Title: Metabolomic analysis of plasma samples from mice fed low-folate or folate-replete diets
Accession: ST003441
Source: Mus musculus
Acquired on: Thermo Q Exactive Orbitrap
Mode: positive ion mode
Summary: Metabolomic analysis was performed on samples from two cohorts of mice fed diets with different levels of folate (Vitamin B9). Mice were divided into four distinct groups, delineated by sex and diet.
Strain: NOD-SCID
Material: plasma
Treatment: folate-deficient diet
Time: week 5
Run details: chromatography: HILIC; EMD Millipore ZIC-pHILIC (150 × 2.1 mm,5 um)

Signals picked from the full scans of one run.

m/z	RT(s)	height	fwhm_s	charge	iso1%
273.144	275	1.1e5	17	-	-
92.676	275	9.5e4	32	-	-
82.065	275	9.3e4	19	-	-
158.081	276	4.8e5	34	-	-
138.055	276	4.3e5	18	-	-
114.062	276	3.3e5	11	-	-
218.134	276	3.2e5	13	-	-
258.165	276	2.9e5	7	-	-
420.332	276	2.0e5	11	-	-
296.149	276	1.7e5	30	-	-
220.143	276	1.6e5	21	-	-
98.984	276	1.2e5	11	-	-
98.060	276	1.1e5	12	-	-
186.076	277	2.2e5	19	-	-
87.175	277	1.8e5	14	-	-
210.134	277	1.8e5	20	-	-
804.404	277	1.3e5	27	-	-
380.173	277	1.1e5	39	-	-
131.034	278	9.1e5	25	-	-
177.089	278	5.1e5	25	-	-
85.028	278	4.9e5	7	-	-
187.126	278	4.8e5	251	-	-
114.070	278	3.8e5	18	-	-
114.098	278	2.2e5	11	-	-
160.133	278	2.1e5	13	-	-
114.059	278	1.5e5	11	-	-
123.092	278	1.4e5	72	-	-
326.158	278	1.3e5	17	-	-
100.112	278	1.3e5	70	-	-
229.227	278	1.2e5	13	-	-
176.085	279	8.5e5	24	-	-
289.150	279	2.1e5	8	-	-
238.119	279	1.9e5	33	-	-
176.076	279	1.4e5	8	-	-
167.076	279	1.3e5	9	-	-
130.011	279	1.0e5	13	-	-
198.074	280	1.0e6	18	-	-
176.030	280	4.5e5	15	-	-
217.015	280	2.0e5	13	-	-
97.076	280	1.3e5	17	-	-
254.069	280	1.2e5	20	-	-
156.102	280	1.2e5	28	-	-
292.066	280	1.2e5	11	-	-
610.540	280	1.2e5	14	-	-
92.732	280	1.1e5	8	-	-
856.580	280	1.1e5	32	-	-
180.063	280	1.1e5	17	-	-
195.123	280	1.0e5	17	-	-
169.134	280	9.4e4	17	-	-
123.117	280	9.1e4	15	-	-
101.060	282	1.1e6	48	1	9
227.125	282	5.9e5	12	-	-
230.144	282	3.3e5	7	-	-
220.056	282	3.2e5	20	-	-
136.048	282	2.6e5	15	-	-
86.071	282	2.4e5	15	-	-
176.104	282	2.2e5	14	-	-
205.086	282	2.1e5	181	-	-
87.175	282	1.7e5	7	-	-
132.054	282	1.7e5	15	-	-
208.108	282	1.3e5	15	-	-
336.193	282	1.0e5	60	-	-
152.071	282	9.1e4	14	-	-
325.154	283	8.7e5	17	-	-
115.063	283	6.8e5	15	-	-
202.108	283	5.2e5	30	-	-
184.097	283	2.7e5	27	-	-
116.079	283	2.2e5	15	-	-
871.626	283	1.5e5	9	-	-
289.047	283	1.4e5	12	-	-
186.185	283	1.3e5	21	-	-
89.729	283	1.2e5	17	-	-
92.676	283	8.8e4	12	-	-
328.173	284	3.5e5	18	-	-
118.082	284	3.2e5	15	-	-
342.160	284	2.9e5	13	-	-
176.155	284	2.4e5	13	-	-
161.096	284	1.5e5	19	-	-
387.179	284	1.5e5	20	-	-
172.061	284	1.4e5	25	-	-
227.103	284	9.9e4	12	-	-
208.072	285	2.3e5	14	-	-
137.046	285	2.3e5	21	-	-
114.099	285	1.8e5	11	-	-
796.524	285	1.7e5	34	-	-
116.115	285	1.4e5	84	-	-
216.196	285	1.4e5	21	-	-
190.050	285	1.3e5	20	-	-
430.380	285	1.0e5	32	-	-
339.141	286	7.0e5	13	-	-
124.039	286	2.4e5	25	-	-
218.134	286	2.2e5	7	-	-
794.603	286	1.8e5	39	-	-
190.098	286	1.5e5	101	-	-
112.051	288	1.1e6	19	-	-
165.114	288	6.0e5	251	-	-
215.139	288	5.0e5	41	-	-
242.100	288	4.1e5	32	-	-
193.083	288	2.9e5	18	-	-
88.039	288	1.7e5	20	-	-
